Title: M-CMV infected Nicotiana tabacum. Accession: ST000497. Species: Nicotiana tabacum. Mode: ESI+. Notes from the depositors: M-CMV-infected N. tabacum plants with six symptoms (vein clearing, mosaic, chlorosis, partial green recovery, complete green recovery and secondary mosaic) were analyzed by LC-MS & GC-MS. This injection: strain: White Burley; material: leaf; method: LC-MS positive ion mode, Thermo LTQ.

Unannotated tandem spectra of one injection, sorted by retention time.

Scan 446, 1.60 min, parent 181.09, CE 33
#mass I(rel)
133.99 1.00
133.01 0.66
163.07 0.40
135.03 0.27
148.89 0.11
161.98 0.07
132.15 0.07
164.14 0.06
161.03 0.03

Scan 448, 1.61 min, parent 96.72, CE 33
#mass I(rel)
96.80 1.00
69.04 0.01

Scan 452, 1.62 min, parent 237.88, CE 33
#mass I(rel)
213.13 1.00
185.15 0.46
71.88 0.32
147.03 0.17
220.16 0.16
219.14 0.15
214.06 0.11
221.12 0.10
226.29 0.06
163.07 0.05
129.02 0.05
192.06 0.05
228.67 0.04
186.10 0.04
130.14 0.04
204.97 0.04
146.02 0.04
108.01 0.03
132.85 0.03
200.99 0.03
207.14 0.03
190.97 0.03
209.11 0.03
84.02 0.03
205.97 0.02
179.13 0.02

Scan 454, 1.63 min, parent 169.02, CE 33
#mass I(rel)
152.08 1.00
122.97 0.27
151.22 0.05
141.09 0.04

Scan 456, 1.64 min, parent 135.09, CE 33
#mass I(rel)
88.89 1.00
134.92 0.11

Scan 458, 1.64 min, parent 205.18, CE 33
#mass I(rel)
187.03 1.00
186.00 0.35
170.07 0.30
149.00 0.10
188.05 0.09
168.93 0.07
173.96 0.06
158.00 0.05
160.07 0.02

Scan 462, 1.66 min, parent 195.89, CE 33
#mass I(rel)
163.93 1.00
163.21 0.13
181.66 0.06
177.99 0.06
176.95 0.05
178.95 0.04

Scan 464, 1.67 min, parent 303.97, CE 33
#mass I(rel)
286.96 1.00
286.31 0.26
199.19 0.23
285.23 0.17
111.08 0.02

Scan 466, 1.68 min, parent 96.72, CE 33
#mass I(rel)
96.82 1.00
68.92 0.01
78.89 0.01

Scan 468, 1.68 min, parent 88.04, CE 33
#mass I(rel)
87.86 1.00
70.97 0.01

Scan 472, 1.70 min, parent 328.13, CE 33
#mass I(rel)
148.96 1.00
292.84 0.45
310.87 0.26
131.00 0.19
309.96 0.05
195.05 0.03
194.06 0.02

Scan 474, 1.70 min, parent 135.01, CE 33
#mass I(rel)
88.92 1.00
135.12 0.15
